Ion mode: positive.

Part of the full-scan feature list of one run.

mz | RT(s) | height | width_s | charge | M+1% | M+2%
641.542 | 989 | 6.7e1 | 5 | - | - | -
439.399 | 989 | 6.3e1 | 6 | - | - | -
514.430 | 989 | 5.4e1 | 4 | - | - | -
581.474 | 989 | 5.1e1 | 8 | - | - | -
618.593 | 990 | 1.2e2 | 14 | - | - | -
554.560 | 990 | 1.1e2 | 4 | - | - | -
574.529 | 990 | 9.6e1 | 7 | - | - | -
634.625 | 990 | 9.5e1 | 9 | - | - | -
491.426 | 990 | 8.9e1 | 4 | - | - | -
450.404 | 990 | 8.8e1 | 24 | - | - | -
489.405 | 990 | 8.0e1 | 6 | - | - | -
555.460 | 990 | 8.0e1 | 11 | - | - | -
464.417 | 990 | 7.9e1 | 9 | - | - | -
758.600 | 990 | 7.6e1 | 8 | - | - | -
504.450 | 990 | 7.4e1 | 3 | - | - | -
448.383 | 990 | 6.8e1 | 13 | - | - | -
624.649 | 990 | 6.4e1 | 17 | 1 | 64 | -
434.375 | 990 | 6.4e1 | 10 | - | - | -
876.660 | 990 | 5.1e1 | 3 | - | - | -
726.620 | 990 | 5.0e1 | 3 | - | - | -
349.290 | 990 | 5.0e1 | 11 | - | - | -
610.194 | 990 | 4.6e1 | 5 | - | - | -
511.508 | 990 | 4.3e1 | 4 | - | - | -
584.605 | 990 | 4.0e1 | 4 | - | - | -
743.632 | 990 | 3.3e1 | 5 | - | - | -
512.419 | 990 | 1.1e2 | 9 | - | - | -
521.479 | 990 | 1.0e2 | 8 | - | - | -
380.328 | 990 | 9.5e1 | 21 | - | - | -
714.585 | 990 | 8.4e1 | 3 | - | - | -
765.530 | 990 | 6.9e1 | 11 | 1 | 63 | -
671.574 | 990 | 6.7e1 | 5 | - | - | -
763.536 | 990 | 3.7e1 | 6 | - | - | -
834.627 | 990 | 3.6e1 | 3 | - | - | -
475.397 | 991 | 9.4e1 | 13 | - | - | -
688.669 | 991 | 6.4e1 | 27 | - | - | -
630.471 | 991 | 6.0e1 | 4 | - | - | -
609.616 | 991 | 4.9e1 | 6 | - | - | -
407.343 | 991 | 4.7e1 | 4 | - | - | -
539.425 | 991 | 4.5e1 | 6 | - | - | -
772.612 | 991 | 4.2e1 | 6 | - | - | -
507.455 | 991 | 8.6e1 | 4 | - | - | -
706.531 | 991 | 6.8e1 | 5 | - | - | -
526.539 | 991 | 6.4e1 | 5 | - | - | -
377.302 | 991 | 5.6e1 | 6 | - | - | -
692.699 | 991 | 4.6e1 | 8 | - | - | -
795.560 | 991 | 4.2e1 | 8 | - | - | -
661.658 | 991 | 3.4e1 | 4 | - | - | -
143.960 | 991 | 3.1e1 | 4 | - | - | -
379.307 | 992 | 1.2e2 | 44 | - | - | -
560.512 | 992 | 1.0e2 | 5 | - | - | -
455.382 | 992 | 1.0e2 | 4 | - | - | -
559.475 | 992 | 9.0e1 | 2 | - | - | -
251.189 | 992 | 3.4e1 | 8 | - | - | -
586.489 | 992 | 1.2e2 | 6 | - | - | -
449.373 | 992 | 1.0e2 | 4 | - | - | -
478.421 | 992 | 9.2e1 | 7 | - | - | -
551.525 | 992 | 8.5e1 | 4 | - | - | -
674.653 | 992 | 6.1e1 | 5 | - | - | -
742.631 | 992 | 5.3e1 | 4 | - | - | -
583.609 | 992 | 3.7e1 | 5 | - | - | -
513.516 | 992 | 3.5e1 | 5 | - | - | -
620.609 | 993 | 1.1e2 | 4 | - | - | -
545.463 | 993 | 9.2e1 | 7 | - | - | -
380.331 | 993 | 8.7e1 | 4 | - | - | -
655.553 | 993 | 7.9e1 | 12 | - | - | -
660.640 | 993 | 7.7e1 | 20 | - | - | -
650.659 | 993 | 7.0e1 | 5 | - | - | -
747.586 | 993 | 5.7e1 | 9 | - | - | -
500.409 | 993 | 5.6e1 | 9 | - | - | -
759.608 | 993 | 4.8e1 | 11 | - | - | -
442.351 | 993 | 4.1e1 | 5 | - | - | -
384.350 | 993 | 3.8e1 | 6 | - | - | -
472.387 | 993 | 3.8e1 | 6 | - | - | -
709.540 | 993 | 3.7e1 | 4 | - | - | -
622.626 | 993 | 9.5e1 | 15 | - | - | -
599.515 | 993 | 8.9e1 | 5 | - | - | -
685.565 | 993 | 8.6e1 | 3 | - | - | -
403.310 | 993 | 4.5e1 | 6 | - | - | -
679.457 | 993 | 4.0e1 | 4 | - | - | -
353.291 | 993 | 3.6e1 | 11 | - | - | -
448.332 | 994 | 1.1e2 | 4 | - | - | -
537.506 | 994 | 9.5e1 | 5 | - | - | -
632.613 | 994 | 8.7e1 | 6 | - | - | -
461.380 | 994 | 8.2e1 | 21 | - | - | -
790.604 | 994 | 7.3e1 | 4 | - | - | -
512.517 | 994 | 6.5e1 | 19 | - | - | -
500.417 | 994 | 5.7e1 | 19 | - | - | -
371.280 | 994 | 5.1e1 | 6 | - | - | -
426.407 | 994 | 4.6e1 | 6 | - | - | -
382.343 | 994 | 3.7e1 | 4 | - | - | -
670.565 | 994 | 1.2e2 | 4 | 1 | 68 | -
450.397 | 994 | 9.0e1 | 5 | - | - | -
585.500 | 994 | 8.0e1 | 3 | - | - | -
525.516 | 994 | 6.4e1 | 7 | - | - | -
660.518 | 994 | 5.9e1 | 6 | - | - | -
551.432 | 994 | 4.3e1 | 4 | - | - | -
215.128 | 994 | 3.6e1 | 15 | - | - | -
102.073 | 994 | 3.4e1 | 10 | - | - | -
556.582 | 994 | 3.3e1 | 3 | - | - | -
735.463 | 995 | 1.1e2 | 5 | - | - | -
543.454 | 995 | 1.0e2 | 3 | - | - | -
527.436 | 995 | 1.0e2 | 11 | - | - | -
465.402 | 995 | 1.0e2 | 6 | - | - | -
684.586 | 995 | 9.4e1 | 4 | - | - | -
467.414 | 995 | 8.9e1 | 5 | - | - | -
703.566 | 995 | 8.6e1 | 12 | - | - | -
515.418 | 995 | 7.7e1 | 10 | - | - | -
716.560 | 995 | 5.5e1 | 4 | - | - | -
682.625 | 995 | 5.3e1 | 6 | - | - | -
392.314 | 995 | 5.2e1 | 5 | - | - | -
457.358 | 995 | 5.1e1 | 9 | - | - | -
695.570 | 995 | 4.6e1 | 5 | - | - | -
383.340 | 995 | 3.1e1 | 6 | - | - | -
577.381 | 995 | 3.1e1 | 5 | - | - | -
584.499 | 995 | 9.8e1 | 14 | - | - | -
509.474 | 995 | 9.6e1 | 26 | - | - | -
466.417 | 995 | 8.8e1 | 9 | - | - | -
518.464 | 995 | 7.9e1 | 16 | - | - | -
544.475 | 995 | 7.5e1 | 3 | - | - | -
516.439 | 995 | 6.4e1 | 7 | - | - | -
638.548 | 995 | 5.8e1 | 13 | - | - | -
460.385 | 995 | 5.1e1 | 4 | - | - | -
740.643 | 995 | 4.9e1 | 4 | - | - | -
758.618 | 995 | 4.6e1 | 6 | - | - | -
659.540 | 996 | 1.1e2 | 9 | - | - | -
575.437 | 996 | 9.7e1 | 6 | - | - | -
686.555 | 996 | 7.6e1 | 6 | - | - | -
492.444 | 996 | 7.5e1 | 4 | - | - | -
596.603 | 996 | 7.0e1 | 4 | - | - | -
588.533 | 996 | 9.5e1 | 5 | - | - | -
546.495 | 996 | 8.7e1 | 12 | - | - | -
583.498 | 996 | 8.7e1 | 7 | - | - | -
699.595 | 996 | 8.1e1 | 13 | - | - | -
437.375 | 996 | 8.0e1 | 6 | - | - | -
397.344 | 996 | 7.2e1 | 27 | - | - | -
664.674 | 996 | 6.2e1 | 8 | - | - | -
433.355 | 996 | 5.3e1 | 7 | - | - | -
725.623 | 996 | 3.5e1 | 4 | - | - | -
642.561 | 997 | 1.0e2 | 4 | - | - | -
616.473 | 997 | 9.6e1 | 16 | - | - | -
506.465 | 997 | 7.7e1 | 10 | - | - | -
627.531 | 997 | 7.5e1 | 12 | - | - | -
662.654 | 997 | 7.4e1 | 7 | - | - | -
476.415 | 997 | 7.0e1 | 10 | - | - | -
567.475 | 997 | 6.6e1 | 6 | - | - | -
446.346 | 997 | 6.1e1 | 5 | - | - | -
381.320 | 997 | 5.8e1 | 8 | - | - | -
676.671 | 997 | 5.6e1 | 5 | - | - | -
686.656 | 997 | 4.3e1 | 3 | - | - | -
626.535 | 997 | 1.2e2 | 8 | - | - | -
628.549 | 997 | 1.0e2 | 4 | - | - | -
728.612 | 997 | 6.3e1 | 5 | - | - | -
354.291 | 997 | 5.5e1 | 8 | - | - | -
368.307 | 997 | 5.2e1 | 5 | - | - | -
369.310 | 997 | 3.7e1 | 5 | - | - | -
608.603 | 998 | 1.2e2 | 8 | - | - | -
335.281 | 998 | 1.2e2 | 77 | - | - | -
584.504 | 998 | 9.3e1 | 7 | - | - | -
627.537 | 998 | 8.5e1 | 5 | - | - | -
593.579 | 998 | 8.3e1 | 3 | - | - | -
575.443 | 998 | 8.1e1 | 6 | - | - | -
630.482 | 998 | 5.4e1 | 9 | - | - | -
526.545 | 998 | 5.0e1 | 6 | - | - | -
413.382 | 998 | 3.4e1 | 5 | - | - | -
605.546 | 999 | 1.2e2 | 5 | - | - | -
586.467 | 999 | 9.3e1 | 3 | - | - | -
644.608 | 999 | 8.2e1 | 15 | - | - | -
664.646 | 999 | 8.1e1 | 5 | - | - | -
415.305 | 999 | 7.0e1 | 4 | - | - | -
633.457 | 999 | 6.0e1 | 2 | - | - | -
102.092 | 999 | 4.9e1 | 18 | - | - | -
427.393 | 999 | 4.8e1 | 4 | - | - | -
723.485 | 999 | 3.5e1 | 4 | - | - | -
508.478 | 999 | 1.1e2 | 29 | - | - | -
582.490 | 999 | 1.1e2 | 6 | - | - | -
608.614 | 999 | 9.2e1 | 6 | - | - | -
459.346 | 999 | 9.2e1 | 6 | - | - | -
616.582 | 999 | 8.4e1 | 11 | - | - | -
486.397 | 999 | 7.6e1 | 8 | - | - | -
429.319 | 999 | 7.6e1 | 5 | - | - | -
504.447 | 999 | 6.5e1 | 4 | - | - | -
352.308 | 999 | 4.5e1 | 7 | - | - | -
763.537 | 999 | 3.5e1 | 5 | - | - | -
512.420 | 1000 | 1.2e2 | 5 | - | - | -
615.505 | 1000 | 1.2e2 | 4 | - | - | -
455.394 | 1000 | 1.0e2 | 12 | - | - | -
530.435 | 1000 | 9.6e1 | 7 | - | - | -
492.439 | 1000 | 8.9e1 | 4 | - | - | -
490.425 | 1000 | 6.5e1 | 4 | - | - | -
596.619 | 1000 | 6.4e1 | 3 | - | - | -
674.661 | 1000 | 6.1e1 | 7 | - | - | -
474.386 | 1000 | 6.0e1 | 5 | - | - | -
471.374 | 1000 | 5.4e1 | 3 | - | - | -
420.364 | 1000 | 4.8e1 | 13 | - | - | -
349.291 | 1000 | 4.1e1 | 9 | - | - | -
636.636 | 1000 | 1.1e2 | 14 | - | - | -
584.494 | 1000 | 1.0e2 | 7 | - | - | -
702.543 | 1000 | 9.8e1 | 3 | - | - | -
457.343 | 1000 | 5.3e1 | 5 | - | - | -
505.441 | 1001 | 7.9e1 | 3 | - | - | -
705.514 | 1001 | 6.2e1 | 4 | - | - | -
421.358 | 1001 | 5.7e1 | 3 | - | - | -
450.404 | 1001 | 1.2e2 | 7 | - | - | -
507.455 | 1001 | 9.6e1 | 9 | - | - | -
465.416 | 1001 | 9.2e1 | 3 | - | - | -
486.387 | 1001 | 8.9e1 | 3 | - | - | -
397.334 | 1001 | 8.1e1 | 5 | - | - | -
547.495 | 1001 | 7.4e1 | 6 | - | - | -
488.403 | 1001 | 6.6e1 | 10 | - | - | -
433.348 | 1001 | 5.6e1 | 16 | - | - | -
409.361 | 1001 | 4.4e1 | 4 | - | - | -
369.317 | 1001 | 4.3e1 | 4 | - | - | -
370.340 | 1001 | 3.8e1 | 7 | - | - | -
620.613 | 1002 | 1.1e2 | 3 | - | - | -
481.431 | 1002 | 1.0e2 | 6 | - | - | -
467.424 | 1002 | 9.1e1 | 13 | - | - | -
479.423 | 1002 | 8.7e1 | 15 | - | - | -
475.394 | 1002 | 8.4e1 | 15 | - | - | -
661.512 | 1002 | 8.1e1 | 4 | - | - | -
492.450 | 1002 | 7.2e1 | 5 | - | - | -
805.573 | 1002 | 6.8e1 | 4 | - | - | -
577.394 | 1002 | 5.1e1 | 5 | - | - | -
426.394 | 1002 | 5.0e1 | 4 | - | - | -
113.133 | 1002 | 4.6e1 | 3 | - | - | -
666.681 | 1002 | 4.5e1 | 3 | - | - | -
799.604 | 1002 | 4.3e1 | 4 | - | - | -
422.355 | 1002 | 1.1e2 | 4 | - | - | -
437.381 | 1002 | 1.0e2 | 20 | - | - | -
261.149 | 1002 | 9.5e1 | 4 | - | - | -
630.592 | 1002 | 9.4e1 | 4 | - | - | -
714.599 | 1002 | 8.5e1 | 6 | - | - | -
664.682 | 1002 | 6.7e1 | 7 | - | - | -
502.420 | 1002 | 6.4e1 | 4 | - | - | -
446.352 | 1002 | 5.7e1 | 4 | - | - | -
474.407 | 1002 | 4.3e1 | 4 | - | - | -
623.641 | 1002 | 4.0e1 | 4 | - | - | -
521.476 | 1003 | 1.0e2 | 17 | - | - | -
783.587 | 1003 | 9.4e1 | 5 | - | - | -
560.505 | 1003 | 9.0e1 | 9 | - | - | -
593.568 | 1003 | 8.4e1 | 6 | - | - | -
517.447 | 1003 | 8.3e1 | 5 | - | - | -
646.627 | 1003 | 8.1e1 | 5 | - | - | -
397.340 | 1003 | 7.7e1 | 13 | - | - | -
540.445 | 1003 | 7.6e1 | 3 | - | - | -
435.364 | 1003 | 7.0e1 | 24 | - | - | -
421.352 | 1003 | 7.0e1 | 6 | - | - | -
645.518 | 1003 | 6.8e1 | 6 | - | - | -
382.339 | 1003 | 4.2e1 | 7 | - | - | -
733.562 | 1003 | 4.0e1 | 3 | - | - | -
795.554 | 1003 | 3.6e1 | 4 | - | - | -
548.505 | 1003 | 1.2e2 | 15 | - | - | -
452.406 | 1003 | 1.0e2 | 10 | - | - | -
634.625 | 1003 | 9.9e1 | 11 | - | - | -
493.443 | 1003 | 8.7e1 | 9 | - | - | -
491.428 | 1003 | 8.5e1 | 5 | - | - | -
581.587 | 1003 | 6.4e1 | 8 | - | - | -
407.339 | 1003 | 5.9e1 | 11 | - | - | -
639.665 | 1003 | 3.2e1 | 5 | - | - | -
383.335 | 1003 | 3.1e1 | 6 | - | - | -
447.357 | 1004 | 1.1e2 | 6 | - | - | -
487.378 | 1004 | 1.1e2 | 10 | - | - | -
503.419 | 1004 | 1.0e2 | 8 | - | - | -
510.493 | 1004 | 1.0e2 | 12 | - | - | -
577.531 | 1004 | 9.1e1 | 4 | - | - | -
574.530 | 1004 | 8.7e1 | 5 | - | - | -
377.305 | 1004 | 6.4e1 | 8 | - | - | -
759.610 | 1004 | 3.3e1 | 6 | - | - | -
555.571 | 1004 | 3.2e1 | 4 | - | - | -
423.355 | 1004 | 9.9e1 | 16 | - | - | -
504.441 | 1004 | 6.7e1 | 5 | - | - | -
291.255 | 1004 | 5.2e1 | 7 | - | - | -
182.192 | 1004 | 4.6e1 | 14 | - | - | -
582.594 | 1005 | 1.1e2 | 11 | - | - | -
563.519 | 1005 | 1.0e2 | 7 | - | - | -
469.411 | 1005 | 9.2e1 | 4 | - | - | -
670.573 | 1005 | 8.4e1 | 7 | - | - | -
415.303 | 1005 | 8.1e1 | 5 | - | - | -
597.515 | 1005 | 7.5e1 | 6 | - | - | -
625.534 | 1005 | 6.8e1 | 10 | - | - | -
354.290 | 1005 | 5.7e1 | 7 | - | - | -
368.307 | 1005 | 5.6e1 | 8 | - | - | -
595.498 | 1005 | 5.1e1 | 5 | - | - | -
672.651 | 1005 | 4.7e1 | 4 | - | - | -
369.318 | 1005 | 3.4e1 | 4 | - | - | -
548.511 | 1005 | 1.2e2 | 13 | - | - | -
622.617 | 1005 | 1.1e2 | 5 | - | - | -
522.490 | 1005 | 1.1e2 | 4 | - | - | -
636.643 | 1005 | 9.5e1 | 5 | - | - | -
585.499 | 1005 | 7.4e1 | 5 | - | - | -
714.612 | 1005 | 7.0e1 | 4 | - | - | -
707.516 | 1005 | 5.0e1 | 4 | - | - | -
355.293 | 1005 | 4.9e1 | 10 | - | - | -
704.705 | 1005 | 4.8e1 | 10 | - | - | -
398.371 | 1005 | 4.7e1 | 4 | - | - | -
704.534 | 1005 | 4.4e1 | 6 | - | - | -
839.629 | 1005 | 3.3e1 | 4 | - | - | -
229.138 | 1005 | 3.2e1 | 5 | - | - | -
512.415 | 1006 | 1.1e2 | 17 | - | - | -
543.451 | 1006 | 9.7e1 | 8 | - | - | -
532.478 | 1006 | 7.3e1 | 5 | - | - | -
672.536 | 1006 | 6.9e1 | 9 | - | - | -
476.414 | 1006 | 6.7e1 | 13 | - | - | -
367.315 | 1006 | 6.0e1 | 4 | - | - | -
457.357 | 1006 | 5.9e1 | 3 | - | - | -
793.591 | 1006 | 5.3e1 | 4 | - | - | -
479.429 | 1006 | 9.0e1 | 6 | - | - | -
540.462 | 1006 | 8.3e1 | 4 | - | - | -
478.431 | 1006 | 7.9e1 | 14 | - | - | -
474.390 | 1006 | 5.7e1 | 4 | - | - | -
486.397 | 1006 | 5.7e1 | 5 | - | - | -
498.504 | 1006 | 5.4e1 | 4 | - | - | -
924.273 | 1006 | 5.2e1 | 6 | - | - | -
713.596 | 1006 | 5.1e1 | 7 | - | - | -
596.507 | 1006 | 4.8e1 | 4 | - | - | -
702.685 | 1006 | 4.7e1 | 6 | - | - | -
761.587 | 1006 | 4.0e1 | 5 | - | - | -
718.717 | 1006 | 3.8e1 | 10 | - | - | -
358.267 | 1006 | 3.6e1 | 5 | - | - | -
605.556 | 1007 | 1.0e2 | 6 | - | - | -
703.558 | 1007 | 7.0e1 | 7 | - | - | -
464.415 | 1007 | 6.9e1 | 5 | - | - | -
217.106 | 1007 | 6.7e1 | 31 | - | - | -
615.181 | 1007 | 6.5e1 | 7 | - | - | -
426.393 | 1007 | 4.8e1 | 5 | - | - | -
756.632 | 1007 | 4.7e1 | 4 | - | - | -
359.245 | 1007 | 3.9e1 | 8 | - | - | -
551.430 | 1007 | 3.3e1 | 5 | - | - | -
834.249 | 1007 | 3.1e1 | 9 | - | - | -
473.364 | 1007 | 1.0e2 | 5 | - | - | -
588.539 | 1007 | 9.3e1 | 4 | - | - | -
545.477 | 1007 | 8.3e1 | 4 | - | - | -
676.665 | 1007 | 6.9e1 | 8 | - | - | -
926.283 | 1007 | 4.9e1 | 8 | - | - | -
514.424 | 1007 | 4.8e1 | 7 | - | - | -
654.215 | 1007 | 4.0e1 | 6 | - | - | -
694.710 | 1007 | 3.3e1 | 5 | - | - | -
532.467 | 1008 | 9.1e1 | 12 | - | - | -
544.465 | 1008 | 8.0e1 | 8 | - | - | -
643.551 | 1008 | 7.3e1 | 8 | - | - | -
555.464 | 1008 | 6.9e1 | 4 | - | - | -
627.203 | 1008 | 5.6e1 | 8 | - | - | -
633.614 | 1008 | 5.2e1 | 8 | - | - | -
716.567 | 1008 | 5.0e1 | 8 | - | - | -
369.311 | 1008 | 4.4e1 | 4 | - | - | -
620.603 | 1008 | 1.2e2 | 8 | - | - | -
450.398 | 1008 | 8.1e1 | 12 | - | - | -
660.637 | 1008 | 7.9e1 | 6 | - | - | -
501.407 | 1008 | 7.7e1 | 11 | - | - | -
490.428 | 1008 | 7.5e1 | 6 | - | - | -
453.408 | 1008 | 7.2e1 | 9 | - | - | -
516.437 | 1008 | 6.7e1 | 8 | - | - | -
381.321 | 1008 | 5.4e1 | 4 | - | - | -
322.297 | 1008 | 5.0e1 | 8 | - | - | -
434.368 | 1008 | 4.6e1 | 8 | - | - | -
510.499 | 1009 | 9.0e1 | 5 | - | - | -
635.587 | 1009 | 8.6e1 | 4 | - | - | -
465.406 | 1009 | 8.4e1 | 3 | - | - | -
516.443 | 1009 | 6.6e1 | 3 | - | - | -
336.299 | 1009 | 5.4e1 | 9 | - | - | -
747.572 | 1009 | 5.0e1 | 5 | - | - | -
748.560 | 1009 | 4.5e1 | 5 | - | - | -
772.609 | 1009 | 4.5e1 | 8 | - | - | -
732.568 | 1009 | 3.9e1 | 7 | - | - | -
670.583 | 1009 | 1.1e2 | 5 | - | - | -
554.560 | 1009 | 1.0e2 | 14 | - | - | -
633.576 | 1009 | 9.2e1 | 7 | - | - | -
649.569 | 1009 | 8.4e1 | 4 | - | - | -
429.315 | 1009 | 6.8e1 | 5 | - | - | -
674.648 | 1009 | 6.8e1 | 10 | - | - | -
500.408 | 1009 | 5.9e1 | 4 | - | - | -
652.556 | 1009 | 4.7e1 | 3 | - | - | -
693.568 | 1009 | 4.3e1 | 7 | - | - | -
834.649 | 1009 | 4.0e1 | 6 | - | - | -
789.612 | 1009 | 3.8e1 | 8 | - | - | -
702.695 | 1009 | 3.8e1 | 5 | - | - | -
632.609 | 1010 | 1.0e2 | 4 | - | - | -
411.361 | 1010 | 7.6e1 | 14 | - | - | -
760.584 | 1010 | 4.1e1 | 4 | - | - | -
761.608 | 1010 | 3.2e1 | 4 | - | - | -
608.610 | 1010 | 1.1e2 | 3 | - | - | -
519.461 | 1010 | 1.1e2 | 25 | - | - | -
447.356 | 1010 | 1.0e2 | 5 | - | - | -
507.462 | 1010 | 1.0e2 | 2 | - | - | -
657.551 | 1010 | 9.8e1 | 9 | - | - | -
503.426 | 1010 | 9.7e1 | 10 | - | - | -
464.409 | 1010 | 8.2e1 | 5 | - | - | -
661.537 | 1010 | 7.8e1 | 5 | - | - | -
394.339 | 1010 | 7.2e1 | 8 | - | - | -
688.671 | 1010 | 6.4e1 | 3 | - | - | -
402.291 | 1010 | 5.1e1 | 2 | - | - | -
607.503 | 1010 | 4.8e1 | 6 | - | - | -
425.216 | 1010 | 4.7e1 | 9 | - | - | -
412.383 | 1010 | 4.6e1 | 4 | - | - | -
833.261 | 1010 | 4.5e1 | 4 | - | - | -
718.569 | 1010 | 3.9e1 | 4 | - | - | -
451.395 | 1011 | 1.1e2 | 39 | - | - | -
481.437 | 1011 | 9.7e1 | 23 | - | - | -
662.634 | 1011 | 9.4e1 | 4 | - | - | -
535.489 | 1011 | 9.1e1 | 14 | - | - | -
466.415 | 1011 | 9.0e1 | 7 | - | - | -
